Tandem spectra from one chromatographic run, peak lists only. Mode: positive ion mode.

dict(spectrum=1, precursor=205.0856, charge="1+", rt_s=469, ions=[(108.8609, 784), (139.0143, 870), (202.7736, 999)])

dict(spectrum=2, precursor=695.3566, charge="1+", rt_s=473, ions=[(184.0384, 814), (185.0370, 92), (308.2158, 77), (532.5576, 64), (533.4863, 66), (592.0977, 91), (610.2351, 88), (634.3300, 115), (635.2796, 177), (636.5276, 113), (637.4307, 235), (639.3293, 999), (657.3816, 143), (658.5544, 143), (659.3960, 146), (676.6227, 183), (677.4712, 322), (678.4039, 481)])

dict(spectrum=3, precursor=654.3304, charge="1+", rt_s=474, ions=[(104.1067, 148), (118.9815, 92), (146.0546, 109), (184.0730, 999), (312.1353, 116), (367.7567, 113), (371.9881, 114), (376.8575, 102), (463.2190, 482), (635.3940, 139), (648.9962, 91)])

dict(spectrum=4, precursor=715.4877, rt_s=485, ions=[(283.2157, 148), (532.4275, 86), (533.3587, 80), (572.3368, 87), (595.3810, 142), (612.2085, 121), (630.1331, 161), (639.6079, 132), (655.4724, 999), (656.4578, 90), (657.3854, 863), (658.3749, 596), (659.3008, 96), (677.4472, 165), (679.2347, 229), (696.4877, 82), (697.4644, 425), (698.5775, 155)])

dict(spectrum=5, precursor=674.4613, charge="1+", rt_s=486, ions=[(184.0459, 26), (489.1281, 31), (504.3764, 48), (527.2417, 95), (545.1982, 876), (583.3038, 166), (589.2300, 26), (601.2442, 999), (614.3900, 40), (615.3079, 57), (639.3933, 260), (655.6823, 40), (656.6555, 174), (657.3701, 595), (671.4022, 46), (672.4631, 34)])

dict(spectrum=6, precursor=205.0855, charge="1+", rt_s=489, ions=[(99.8938, 999)])

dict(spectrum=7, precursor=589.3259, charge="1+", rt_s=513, ions=[(307.3104, 73), (309.1938, 76), (405.1811, 69), (417.2368, 80), (503.3477, 106), (504.1360, 69), (504.7465, 69), (529.0616, 328), (530.2676, 153), (531.3312, 377), (532.3616, 76), (544.8153, 69), (553.4208, 118), (557.4300, 94), (562.5267, 67), (570.5210, 427), (571.4255, 999), (572.3926, 135)])

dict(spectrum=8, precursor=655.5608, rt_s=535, ions=[(301.2439, 354), (373.2856, 68), (374.1815, 135), (375.0826, 999), (377.2678, 123), (399.2859, 80), (444.4109, 65), (453.1534, 38), (521.3530, 153), (524.3042, 570), (573.3751, 138), (595.5770, 55), (597.3126, 283), (599.1622, 196), (614.2433, 115), (636.8121, 42), (637.5460, 237), (638.5322, 106)])

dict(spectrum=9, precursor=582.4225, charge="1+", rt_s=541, ions=[(101.0487, 34), (104.1067, 263), (122.0075, 34), (160.9769, 34), (184.0732, 241), (225.1517, 39), (283.2629, 999), (321.2056, 324), (322.2097, 457), (323.2199, 36), (328.7834, 39), (374.2878, 36), (389.7066, 40), (413.4582, 38), (446.2959, 36), (449.6909, 33), (506.3526, 48), (524.3708, 295)])

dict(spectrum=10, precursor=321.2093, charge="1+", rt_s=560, ions=[(89.1225, 146), (133.1499, 184), (136.0098, 98), (177.0966, 152), (195.1414, 694), (209.1214, 106), (219.1982, 108), (237.1614, 120), (251.1096, 114), (261.1989, 214), (263.2036, 248), (265.2872, 211), (275.2177, 112), (277.2557, 139), (289.2052, 181), (302.2319, 192), (303.3622, 999), (304.2178, 92)])

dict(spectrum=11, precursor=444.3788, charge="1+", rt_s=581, ions=[(164.9199, 103), (181.8460, 71), (185.1537, 999), (204.0975, 75), (222.0446, 84), (227.8214, 59), (263.3156, 63), (286.9803, 79), (300.1454, 281), (324.3276, 133), (325.3279, 178)])

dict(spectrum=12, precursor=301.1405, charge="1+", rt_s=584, ions=[(245.0776, 10), (301.1416, 999)])

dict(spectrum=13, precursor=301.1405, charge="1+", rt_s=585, ions=[(97.0186, 13), (100.0835, 11), (147.0858, 12), (189.1966, 13), (205.2199, 17), (241.2226, 62), (245.0399, 95), (255.1692, 27), (257.1548, 19), (259.2653, 15), (260.2065, 15), (273.2838, 45), (283.3478, 174), (284.2780, 29), (301.1406, 999)])

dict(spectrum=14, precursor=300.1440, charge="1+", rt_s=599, ions=[(82.1099, 210), (116.0952, 296), (162.1455, 137), (168.0197, 284), (183.1898, 139), (199.1103, 393), (240.0827, 760), (242.1922, 250), (249.2038, 257), (254.3081, 376), (256.1360, 139), (258.2218, 237), (264.0782, 216), (266.3159, 196), (267.2773, 200), (268.2347, 244), (280.1769, 140), (283.2366, 999)])

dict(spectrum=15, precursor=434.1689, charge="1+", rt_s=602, ions=[(237.0788, 288), (385.0257, 999), (415.3622, 73), (416.3964, 177), (417.1057, 254)])

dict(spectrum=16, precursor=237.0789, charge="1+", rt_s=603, ions=[(97.0334, 52), (104.0176, 999), (135.1659, 64), (151.0319, 124), (155.1029, 56), (159.1232, 67), (172.1720, 75), (175.2092, 158), (177.0222, 143), (178.9765, 65), (191.1215, 54), (193.2459, 66), (195.0383, 42), (196.0091, 62), (201.1753, 83), (218.1982, 68), (219.1364, 710), (219.7646, 62)])

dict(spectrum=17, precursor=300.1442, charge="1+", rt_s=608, ions=[(85.0794, 43), (107.8482, 56), (157.0677, 58), (168.1802, 113), (199.0208, 110), (215.0880, 98), (220.0864, 44), (224.2074, 70), (225.1373, 88), (229.2153, 59), (239.0962, 84), (240.1019, 254), (242.1274, 132), (258.1497, 217), (268.2456, 65), (272.2839, 842), (282.1674, 999), (283.2909, 444)])

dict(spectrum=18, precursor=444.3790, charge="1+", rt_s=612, ions=[(185.1514, 999), (261.0511, 76), (270.2458, 75), (311.3328, 105), (324.2694, 159), (325.2480, 223), (327.1828, 97), (340.9113, 77), (342.4061, 94), (357.2408, 82), (359.0187, 121), (360.0326, 83), (384.1281, 86), (385.1632, 100), (386.1225, 82), (425.3663, 139), (426.3099, 350), (427.3643, 169)])

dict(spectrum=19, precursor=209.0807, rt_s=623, ions=[(93.0822, 22), (139.1206, 137), (149.0106, 999), (153.1818, 32), (166.9960, 560), (190.1047, 70), (191.0367, 851)])

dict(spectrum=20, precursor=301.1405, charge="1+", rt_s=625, ions=[(189.2111, 186), (199.1727, 96), (203.2591, 105), (205.0505, 100), (209.2083, 129), (214.9448, 96), (218.9340, 119), (227.2110, 108), (240.1766, 314), (241.1518, 278), (243.0334, 160), (245.1693, 556), (255.2270, 136), (265.1753, 100), (269.2827, 108), (282.2306, 999), (283.2327, 859), (284.1698, 186)])

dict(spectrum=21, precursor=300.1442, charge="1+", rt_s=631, ions=[(199.0736, 57), (207.0919, 21), (240.1453, 60), (241.1850, 38), (242.0705, 23), (257.2545, 36), (258.1015, 32), (264.3193, 22), (281.2971, 67), (282.2939, 999), (283.1418, 85)])

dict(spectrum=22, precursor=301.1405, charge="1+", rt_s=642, ions=[(129.0401, 26), (172.9638, 25), (186.1729, 23), (218.8629, 22), (226.1986, 25), (240.3026, 81), (241.0380, 35), (242.0128, 22), (243.0878, 68), (245.0559, 251), (255.1882, 26), (259.0533, 59), (260.0244, 21), (268.2239, 999), (269.2401, 393), (272.3056, 148), (274.9365, 28), (283.2324, 139)])

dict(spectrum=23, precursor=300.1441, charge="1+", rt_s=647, ions=[(135.0761, 150), (187.0366, 70), (199.0685, 89), (214.8907, 283), (229.2257, 104), (237.1858, 72), (239.9107, 74), (241.9605, 148), (243.1037, 101), (245.2467, 65), (258.2254, 85), (258.9407, 100), (264.2414, 102), (268.2096, 999), (271.1608, 116), (281.3295, 441), (282.2198, 863), (283.1891, 636)])

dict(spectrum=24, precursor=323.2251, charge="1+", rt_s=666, ions=[(193.0280, 105), (205.0431, 112), (209.1864, 122), (221.2182, 117), (223.1066, 111), (227.2501, 94), (239.2083, 179), (247.1687, 166), (263.0959, 409), (264.8701, 184), (266.1017, 330), (267.1746, 141), (277.1139, 147), (278.1381, 116), (281.2259, 186), (287.0189, 478), (305.3510, 999), (306.2841, 143)])

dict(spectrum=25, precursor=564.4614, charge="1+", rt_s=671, ions=[(270.2442, 999), (271.2013, 26), (288.2881, 51), (321.1871, 228), (506.2849, 31), (545.5740, 28), (546.4036, 450), (547.2842, 118)])

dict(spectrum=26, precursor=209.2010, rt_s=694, ions=[(139.1620, 112), (149.0161, 999), (167.0002, 604), (181.0675, 21), (182.2338, 147), (189.9687, 35), (191.0277, 939)])

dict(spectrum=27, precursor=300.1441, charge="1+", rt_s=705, ions=[(81.0617, 45), (86.0931, 51), (95.1046, 84), (107.9293, 71), (121.1176, 51), (140.1222, 44), (174.0829, 64), (207.0859, 48), (215.0110, 63), (227.0617, 68), (240.0692, 361), (242.1204, 175), (244.0486, 59), (258.8776, 125), (265.0272, 45), (271.2079, 40), (282.2941, 999), (283.2089, 241)])

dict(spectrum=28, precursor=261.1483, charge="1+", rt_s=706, ions=[(164.9199, 964), (178.9595, 999), (197.0591, 531), (201.0060, 773), (227.2717, 516), (247.7204, 477)])

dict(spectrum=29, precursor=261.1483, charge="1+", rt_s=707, ions=[(135.8958, 73), (137.0311, 60), (149.1733, 134), (157.1858, 80), (159.1421, 102), (161.1560, 100), (177.0901, 166), (198.1814, 64), (201.1181, 225), (202.8111, 270), (215.1142, 59), (218.9498, 142), (223.1170, 55), (229.0548, 260), (233.2440, 144), (242.2755, 93), (243.1888, 999), (244.0764, 290)])

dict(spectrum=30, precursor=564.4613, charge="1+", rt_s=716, ions=[(270.2966, 999), (270.9251, 29), (321.2163, 263), (382.2703, 59), (546.4656, 460)])

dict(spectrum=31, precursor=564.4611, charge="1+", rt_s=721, ions=[(270.2907, 540), (321.2138, 112), (546.4373, 209), (564.4661, 999)])

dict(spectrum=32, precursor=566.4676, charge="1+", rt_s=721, ions=[(221.1177, 19), (270.2799, 623), (271.2829, 643), (272.2863, 64), (321.2070, 153), (322.2103, 198), (323.2129, 26), (547.4573, 158), (548.4602, 38), (564.4617, 81), (566.4694, 999)])

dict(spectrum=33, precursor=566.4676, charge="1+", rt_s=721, ions=[(321.3839, 255), (322.3503, 339), (547.5260, 999), (548.5016, 107)])

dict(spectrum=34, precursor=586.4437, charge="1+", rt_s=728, ions=[(104.1067, 29), (270.2789, 999), (282.2797, 32), (527.3464, 106), (586.4432, 581)])

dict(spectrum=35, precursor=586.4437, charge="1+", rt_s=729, ions=[(270.2601, 999), (271.2913, 109), (282.3527, 90), (299.2935, 20), (461.4707, 21), (467.3702, 21), (500.7173, 47), (526.0830, 27), (527.2545, 184), (528.5409, 45), (542.8043, 44), (550.3047, 22), (551.4056, 41), (556.4462, 27), (567.6230, 57), (568.4847, 96), (569.4669, 83)])

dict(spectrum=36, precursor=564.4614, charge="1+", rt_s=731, ions=[(270.2229, 999), (270.8580, 32), (321.1443, 295), (382.2063, 67), (546.3964, 468), (547.2708, 22)])

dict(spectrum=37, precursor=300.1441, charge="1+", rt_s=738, ions=[(97.1117, 70), (159.1016, 73), (168.0497, 114), (173.0757, 69), (200.1539, 164), (212.1762, 120), (213.0660, 85), (225.2842, 167), (232.1250, 93), (240.0888, 244), (241.9749, 192), (244.1558, 103), (254.1992, 86), (268.3000, 249), (276.8330, 136), (281.2727, 303), (282.3160, 999), (283.1418, 420)])

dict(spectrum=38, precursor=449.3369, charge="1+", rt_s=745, ions=[(141.0551, 101), (289.2159, 112), (290.2763, 219), (291.1889, 275), (308.2889, 135), (309.2624, 148), (364.0420, 197), (364.9413, 170), (389.1018, 273), (390.1253, 121), (391.0180, 443), (392.3009, 115), (405.0691, 102), (407.8977, 122), (413.1724, 222), (417.3530, 122), (431.1267, 999), (431.9442, 194)])

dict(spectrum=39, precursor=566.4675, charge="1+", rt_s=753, ions=[(270.2795, 509), (271.2826, 530), (272.2860, 51), (321.2065, 161), (322.2099, 216), (323.2124, 30), (382.2592, 23), (383.2628, 43), (547.4566, 146), (548.4593, 38), (566.4686, 999)])

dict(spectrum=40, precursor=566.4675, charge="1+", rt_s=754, ions=[(271.3174, 999), (272.3179, 68), (321.2709, 239), (322.2414, 319), (323.2018, 34), (382.2635, 32), (383.2792, 49), (547.4793, 729), (548.4600, 145)])

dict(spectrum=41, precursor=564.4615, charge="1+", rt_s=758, ions=[(270.2476, 999), (321.1810, 300), (382.2137, 52), (508.4043, 23), (546.3995, 462), (547.3973, 25)])

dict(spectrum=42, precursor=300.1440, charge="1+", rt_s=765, ions=[(83.1167, 98), (122.1202, 140), (133.0429, 179), (198.8404, 82), (200.1369, 160), (213.2687, 115), (215.0880, 365), (240.0782, 552), (240.9450, 169), (242.2893, 317), (243.1988, 202), (244.1132, 234), (253.3086, 58), (254.3130, 425), (256.0909, 85), (264.3314, 68), (282.3139, 645), (283.2831, 999)])

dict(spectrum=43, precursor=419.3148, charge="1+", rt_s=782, ions=[(71.0953, 111), (85.0967, 298), (113.1528, 47), (127.0577, 815), (141.1262, 57), (149.0151, 85), (167.0497, 20), (261.1081, 59), (275.0506, 999), (279.1646, 28), (289.1211, 53), (293.1373, 437), (307.1949, 23), (401.3213, 22)])

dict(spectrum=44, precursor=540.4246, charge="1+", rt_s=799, ions=[(270.2552, 999), (297.2404, 117), (298.2949, 22), (327.2611, 46), (397.2495, 30), (455.0037, 24), (522.2613, 75), (523.3318, 181)])

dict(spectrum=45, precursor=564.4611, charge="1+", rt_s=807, ions=[(270.2967, 330), (321.2824, 21), (507.4555, 32), (508.4292, 999), (546.4725, 88), (547.3625, 23)])

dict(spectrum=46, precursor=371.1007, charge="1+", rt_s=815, ions=[(149.0446, 61), (266.9988, 999), (268.9779, 39), (281.0509, 133), (285.0094, 907), (299.0613, 44), (339.0378, 46), (355.0697, 915)])

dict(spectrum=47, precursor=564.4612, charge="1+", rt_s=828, ions=[(221.1211, 23), (265.1888, 82), (270.3237, 999), (321.2068, 24), (508.4172, 234), (546.4716, 148)])

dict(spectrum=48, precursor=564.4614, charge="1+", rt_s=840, ions=[(237.1801, 32), (265.1735, 80), (270.3062, 957), (288.2835, 21), (507.6131, 148), (508.4289, 999), (509.1030, 20), (536.5007, 38), (546.4547, 218)])

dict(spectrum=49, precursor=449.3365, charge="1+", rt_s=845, ions=[(85.1205, 133), (141.0859, 200), (143.1672, 168), (270.2847, 759), (289.2098, 214), (290.2070, 184), (291.1839, 299), (309.1012, 261), (345.0057, 141), (365.1296, 160), (366.7718, 203), (389.0827, 437), (391.2007, 140), (413.2737, 283), (417.4460, 229), (425.9819, 128), (431.3296, 999), (432.2549, 371)])

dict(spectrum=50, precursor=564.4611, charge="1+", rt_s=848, ions=[(237.1424, 27), (265.1412, 83), (270.2872, 999), (288.2918, 24), (450.3524, 21), (507.5644, 141), (508.4366, 888), (509.1604, 28), (536.5117, 42), (546.4746, 226), (564.4539, 910)])

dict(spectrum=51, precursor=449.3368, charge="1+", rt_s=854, ions=[(86.1231, 204), (142.1885, 275), (289.0356, 331), (290.1779, 595), (291.2382, 534), (308.2075, 214), (309.3174, 348), (319.1297, 161), (372.7925, 179), (389.0135, 269), (390.9920, 379), (392.9333, 203), (413.2163, 416), (414.4516, 155), (421.8415, 267), (430.4860, 349), (431.3907, 999), (438.2622, 167)])

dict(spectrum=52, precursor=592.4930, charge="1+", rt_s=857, ions=[(298.3351, 999), (299.2675, 47), (321.2128, 184), (574.4834, 357), (575.4518, 38)])

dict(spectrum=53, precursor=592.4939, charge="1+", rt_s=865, ions=[(298.3250, 999), (321.2280, 189), (574.5236, 377), (575.5189, 38)])

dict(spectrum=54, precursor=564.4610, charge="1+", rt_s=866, ions=[(221.0861, 31), (265.1341, 124), (270.2512, 999), (270.8735, 33), (321.1581, 22), (507.5609, 22), (508.3680, 255), (546.4181, 177)])

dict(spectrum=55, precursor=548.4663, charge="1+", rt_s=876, ions=[(219.2025, 181), (270.2398, 999), (270.9440, 25), (305.0984, 86), (492.3700, 90), (530.3749, 54)])

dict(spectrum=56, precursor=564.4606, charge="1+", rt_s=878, ions=[(237.1281, 47), (265.1370, 113), (270.2594, 999), (270.8975, 22), (507.4111, 113), (508.3732, 720), (536.4255, 47), (546.4249, 281)])

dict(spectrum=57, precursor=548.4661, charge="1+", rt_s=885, ions=[(219.1706, 195), (254.2819, 20), (270.2715, 999), (272.2621, 48), (305.1664, 85), (354.2878, 42), (394.4740, 25), (492.3694, 206), (530.3380, 153)])

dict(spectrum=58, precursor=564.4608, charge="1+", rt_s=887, ions=[(237.1179, 44), (265.1137, 108), (270.2279, 999), (507.4535, 99), (508.3668, 789), (536.4738, 43), (546.4168, 290), (547.4323, 44)])

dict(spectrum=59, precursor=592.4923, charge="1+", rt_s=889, ions=[(299.2890, 191), (321.2415, 693), (322.2232, 44), (382.2789, 101), (536.4243, 22), (574.5117, 999), (575.4695, 159)])

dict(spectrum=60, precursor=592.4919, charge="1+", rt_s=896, ions=[(265.2406, 20), (298.3141, 999), (299.2710, 35), (321.2199, 269), (382.2487, 35), (574.4900, 389), (575.4887, 55)])

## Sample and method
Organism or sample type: Homo sapiens
Study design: Plasma lipidomics of two patient cohorts sampled before and one hour after an intervention: exercise treadmill testing or a planned myocardial infarction. Each patient serves as their own control.
This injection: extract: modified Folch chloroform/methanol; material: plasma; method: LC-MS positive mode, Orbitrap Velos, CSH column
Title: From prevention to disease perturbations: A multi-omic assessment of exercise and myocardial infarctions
